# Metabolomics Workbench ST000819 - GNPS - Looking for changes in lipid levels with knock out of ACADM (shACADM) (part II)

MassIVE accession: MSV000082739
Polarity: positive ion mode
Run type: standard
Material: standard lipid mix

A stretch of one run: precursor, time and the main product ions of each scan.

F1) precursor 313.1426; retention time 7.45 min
strong (>30%): 313.142 149.023 91.056
medium (5-30%): 296.230 296.217 295.224 278.219 212.136 205.085 59.063
weak (<5%): 296.194 271.159 193.088 170.084 138.069 128.035 125.095 119.088 102.128 93.065 88.111 84.052 59.057

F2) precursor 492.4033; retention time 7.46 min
strong (>30%): 492.407 475.295 102.129
medium (5-30%): 419.233 363.171 307.109
weak (<5%): 475.375 475.193 457.299 391.288 325.209 251.046 167.039 149.025 101.106 88.115 60.084

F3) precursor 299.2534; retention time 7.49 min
strong (>30%): 243.063 187.000 130.938
medium (5-30%): 299.252 282.274 282.254 282.198 282.181 281.245 212.147 169.125 156.104 153.009 114.053 96.951 88.114 59.067
weak (<5%): 167.145 156.096 135.004 121.104 96.960 93.067 89.117 86.057 69.072 67.065 57.079

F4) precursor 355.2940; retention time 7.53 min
strong (>30%): 165.072 59.064
medium (5-30%): 337.283 266.995 190.899 166.079 103.075 95.083 59.073
weak (<5%): 101.118

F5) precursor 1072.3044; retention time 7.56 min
strong (>30%): 1072.302 1037.267 445.120 429.088 371.101 355.069
medium (5-30%): 577.126 519.139 503.108 341.018 281.052
weak (<5%): 1068.859 1021.240 815.212 799.180 741.193 725.161 667.173 593.156 415.038 369.120 297.082 295.104 266.999 223.064 221.085 207.033 147.065

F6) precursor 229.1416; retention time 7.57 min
strong (>30%): 212.104 211.131 194.093 170.087 150.061 148.122 128.069 127.956 127.085 123.087 95.969 83.100 70.074 67.056 55.062
medium (5-30%): 193.127 187.139 169.079 168.985 137.061 129.052 111.039 79.061 59.064

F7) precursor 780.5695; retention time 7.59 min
strong (>30%): 780.567
medium (5-30%): 744.460 118.123
weak (<5%): 745.641 745.613 744.428 722.479 86.096

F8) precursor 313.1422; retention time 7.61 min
strong (>30%): 313.145 205.086 149.023 91.056
medium (5-30%): 296.229 296.185 295.227 278.211 59.066
weak (<5%): 296.153 295.272 271.943 260.208 259.204 242.194 239.070 237.157 236.005 235.132 222.124 212.096 184.106 165.129 129.050 123.118 110.057 88.114 82.068

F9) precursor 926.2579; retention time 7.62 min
strong (>30%): 926.263
medium (5-30%): 445.119 429.085 371.099 355.068 281.049
weak (<5%): 864.406 667.183 593.174 593.158 519.140 503.106 447.107 431.090 415.024 373.100 341.017 297.080 266.998 223.065 221.080

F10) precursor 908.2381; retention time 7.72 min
strong (>30%): 908.234 371.100
medium (5-30%): 445.120 429.088 355.069 341.017 281.050
weak (<5%): 593.155 521.116 519.137 503.107 447.098 415.037 299.061 297.081 266.998 223.063 207.032

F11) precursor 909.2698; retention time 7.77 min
strong (>30%): 446.120 445.118 430.089 429.087 372.101 371.100 356.070 355.069
medium (5-30%): 522.119 520.139 519.138 504.107 503.106 342.017 341.018 298.083 297.082 282.051 281.050 266.999 223.063
weak (<5%): 906.328 521.117 267.999 224.064

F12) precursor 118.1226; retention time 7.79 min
strong (>30%): 118.123 86.098
medium (5-30%): 101.121 100.114 72.083 58.068
weak (<5%): 76.075 74.062 60.045 59.075

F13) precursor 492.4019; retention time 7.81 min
strong (>30%): 492.404 475.299 102.129
medium (5-30%): 419.237 363.170 307.110
weak (<5%): 475.176 475.164 391.283 383.047 325.222 251.048 149.019 101.106 88.114

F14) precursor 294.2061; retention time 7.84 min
strong (>30%): 277.180 221.115 203.106 161.096
medium (5-30%): 277.210 277.137 276.206 259.186 259.153 259.124 238.133 221.137 179.114 174.009 171.134 165.052 159.082 157.050 151.095 131.967 115.044 102.129 100.108 57.072
weak (<5%): 183.118 177.091 159.108 103.132

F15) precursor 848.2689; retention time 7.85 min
strong (>30%): 848.263
medium (5-30%): 519.133 445.121 429.090 429.077 371.107 355.061 341.017 266.992
weak (<5%): 723.357 518.141 371.092 355.085

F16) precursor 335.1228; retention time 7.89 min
strong (>30%): 318.165 300.187 256.956 149.022 88.114
medium (5-30%): 317.034 289.188 256.969 155.040 149.055 59.066

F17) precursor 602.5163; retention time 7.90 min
strong (>30%): 602.520 88.113
weak (<5%): 525.211 482.189 384.330 212.111 88.076

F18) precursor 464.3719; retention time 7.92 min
strong (>30%): 464.372 74.098
medium (5-30%): 447.116 447.090 446.368 429.088 343.015
weak (<5%): 447.384 447.345 435.316 431.078 431.069 419.319 391.297 342.014 341.027 326.984 282.043 225.050 223.076 223.058 207.028 171.136 149.020 147.062 102.137 88.115 73.052

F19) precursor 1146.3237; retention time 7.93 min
strong (>30%): 1146.321 1111.286
medium (5-30%): 519.138 503.107 445.119 429.088 371.101 355.069 341.018 281.050
weak (<5%): 1142.646 1095.256 889.228 873.198 815.215 741.193 667.177 651.144 593.156 577.126 415.038 369.122 297.082 295.104 266.998 223.063 221.084 207.032

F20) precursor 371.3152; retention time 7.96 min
strong (>30%): 371.314 129.053 88.114 59.064
medium (5-30%): 354.351 354.278 354.256 267.010 199.108 157.091 135.121 123.114 123.077 102.131 71.088
weak (<5%): 275.270 111.050 111.039 102.126 101.062 74.098

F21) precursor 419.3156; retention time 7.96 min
strong (>30%): 419.315 149.023
medium (5-30%): 384.325 298.954 293.173 275.165 127.151 88.110 85.106 71.092
weak (<5%): 359.286 358.952 57.070

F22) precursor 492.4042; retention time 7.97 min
strong (>30%): 492.401 475.301 102.128
medium (5-30%): 419.238 363.167 307.108 251.044
weak (<5%): 475.454 419.219 411.099 397.068 391.288 149.023 101.106 74.093 60.082

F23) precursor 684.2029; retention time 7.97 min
strong (>30%): 684.199 429.087 355.069 341.016
medium (5-30%): 400.984 281.051 266.998 221.084 207.031
weak (<5%): 682.011 667.174 651.140 563.072 489.053 475.002 445.120 415.036 371.101 324.986 295.102 223.061 147.065 73.048

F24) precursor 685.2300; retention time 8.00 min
strong (>30%): 430.090 429.089 356.071 355.070 342.019 341.018
medium (5-30%): 401.984 282.051 281.051 266.998 222.085 221.084 207.032 147.066
weak (<5%): 683.011 668.172 652.143 490.055 476.004 446.121 416.036 400.984 296.104 295.103 267.998 208.033 148.067 73.050

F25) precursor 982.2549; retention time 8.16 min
strong (>30%): 982.256
medium (5-30%): 445.119 429.089 371.101 355.070 341.017 281.051
weak (<5%): 595.137 593.157 521.119 519.138 503.110 415.036 299.060 297.083 266.999 223.063

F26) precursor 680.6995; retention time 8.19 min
strong (>30%): 680.700 663.452
medium (5-30%): 607.391 551.328 495.264 88.113
weak (<5%): 593.594 565.520 439.200

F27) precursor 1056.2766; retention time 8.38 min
strong (>30%): 1056.276
medium (5-30%): 445.120 429.083 371.101 355.069
weak (<5%): 996.289 519.131 503.101 341.017 297.077 281.050 267.002

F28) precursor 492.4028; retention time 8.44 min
strong (>30%): 492.404 102.129
medium (5-30%): 475.297 419.232 363.172 307.112
weak (<5%): 475.411 457.326 399.058 391.276 383.022 325.217 251.044 149.025 101.106 88.112 60.083

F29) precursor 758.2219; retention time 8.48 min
strong (>30%): 758.218 503.107 281.051
medium (5-30%): 429.089 415.037 355.070 341.018 221.084 147.065
weak (<5%): 755.791 741.192 563.073 519.140 489.057 475.001 445.120 400.985 369.122 326.966 324.986 299.062 295.103 266.999 265.020 207.032 149.045 73.049

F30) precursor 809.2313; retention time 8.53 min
strong (>30%): 809.238
medium (5-30%): 69.048
weak (<5%): 768.412 749.228 749.211 748.957 748.903 746.961 722.487 722.455 705.145 698.309 686.963 535.423

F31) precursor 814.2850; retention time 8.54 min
strong (>30%): 814.286
medium (5-30%): 763.525 747.484 745.512 74.098
weak (<5%): 797.567 779.552 779.518 763.494 745.543 729.016 650.067 491.268

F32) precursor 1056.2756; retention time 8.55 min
strong (>30%): 1056.274
medium (5-30%): 445.120 429.089 371.101 355.069
weak (<5%): 593.158 519.138 503.108 415.036 341.017 297.083 281.051 266.999 223.063

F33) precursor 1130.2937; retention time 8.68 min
strong (>30%): 1130.294
medium (5-30%): 445.120 429.089 371.100 355.070
weak (<5%): 519.135 503.105 341.017 297.081 281.049 266.999

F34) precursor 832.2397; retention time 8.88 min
strong (>30%): 832.237
medium (5-30%): 503.106 429.088 355.069 281.050 221.083
weak (<5%): 829.566 815.213 577.124 489.054 415.036 400.983 369.121 341.017 326.965 295.103 266.998 207.031 147.065

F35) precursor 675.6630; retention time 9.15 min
strong (>30%): 640.626 360.351
medium (5-30%): 675.664 658.638
weak (<5%): 638.578 281.284

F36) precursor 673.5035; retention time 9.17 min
strong (>30%): 638.613
medium (5-30%): 358.338
weak (<5%): 656.621 640.627 639.629

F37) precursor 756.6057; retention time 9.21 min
strong (>30%): 756.606 696.586
medium (5-30%): 337.243
weak (<5%): 754.194 636.534 633.555 416.307 397.295

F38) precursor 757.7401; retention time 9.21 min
strong (>30%): 757.743 697.589
medium (5-30%): 338.246 337.241 100.113
weak (<5%): 696.600 696.559 637.556 398.295 397.286 361.366 355.262 83.087

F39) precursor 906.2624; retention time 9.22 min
strong (>30%): 906.256
medium (5-30%): 429.089 355.070 341.018 281.052
weak (<5%): 889.233 651.138 577.126 503.107 489.057 415.038 400.987 369.122 295.104 267.000 221.085 207.032 147.065

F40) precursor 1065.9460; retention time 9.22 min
strong (>30%): 640.629 391.284
medium (5-30%): 1065.933 675.667 279.157 149.023
weak (<5%): 674.660 658.632 408.314 392.289 360.348 261.150 167.033

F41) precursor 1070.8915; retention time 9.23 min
strong (>30%): 1070.897 680.620 413.267
weak (<5%): 679.613

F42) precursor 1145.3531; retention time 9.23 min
strong (>30%): 1145.356
medium (5-30%): 680.620 445.125 429.075 372.108 371.097 355.061 341.015 281.061
weak (<5%): 1085.532 446.109 430.095 371.114 355.080

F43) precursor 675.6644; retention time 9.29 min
strong (>30%): 640.628
medium (5-30%): 675.666 360.353
weak (<5%): 658.640

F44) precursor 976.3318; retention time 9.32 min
strong (>30%): 976.338
medium (5-30%): 88.114
weak (<5%): 973.212 946.083 946.002 940.342 938.594 916.583 916.537 916.451 914.343 914.052 913.430 911.512 911.479 911.439 888.285 872.374 743.477 743.448

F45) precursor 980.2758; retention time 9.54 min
strong (>30%): 980.275
medium (5-30%): 503.108 429.089 355.070 341.018 281.051 221.084
weak (<5%): 977.130 963.252 725.163 577.128 489.055 415.037 400.984 369.122 295.103 266.998 207.032 147.065

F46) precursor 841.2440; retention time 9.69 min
strong (>30%): 841.244 371.100 355.069
medium (5-30%): 737.441 503.109 445.118 429.088 341.016 297.083 281.050 266.996 223.063
weak (<5%): 794.557 781.488 781.042 776.548 776.514 764.508 763.516 721.485 721.456 577.112 519.134 519.125 356.079 324.991 221.084 207.030

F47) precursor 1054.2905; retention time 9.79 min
strong (>30%): 1054.292
medium (5-30%): 503.107 429.088 355.069 281.051
weak (<5%): 1050.909 1037.267 1021.236 799.182 577.125 489.054 415.036 369.121 341.018 295.103 266.998 221.084 207.031 147.065

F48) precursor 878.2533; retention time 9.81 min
strong (>30%): 878.254 371.101 355.070
medium (5-30%): 503.103 445.119 429.086 341.018 297.082 281.050 266.997 223.063
weak (<5%): 875.425 860.195 824.544 818.440 577.124 519.138 430.079 415.036 372.098 369.113 356.073 326.968 295.101 221.085 207.029 147.063

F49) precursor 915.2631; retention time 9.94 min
strong (>30%): 915.263 371.100 355.069
medium (5-30%): 503.107 445.119 429.088 341.017 297.082 281.050 266.998 223.063
weak (<5%): 577.123 519.138 446.116 415.036 372.101 369.123 356.067 295.102 221.084 207.030 147.066

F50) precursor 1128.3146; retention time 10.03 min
strong (>30%): 1128.312
medium (5-30%): 1111.290 503.108 429.089 355.070 281.051
weak (<5%): 1124.692 1095.258 651.142 577.126 489.056 415.037 369.122 341.018 295.103 221.084 207.032 147.065

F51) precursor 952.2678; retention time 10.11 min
strong (>30%): 952.273
medium (5-30%): 445.118 429.088 371.100 355.069 341.017 281.049
weak (<5%): 905.646 892.377 875.587 863.554 845.537 593.272 519.135 503.103 415.037 372.106 297.082 266.996 223.062 221.084 207.030 88.114
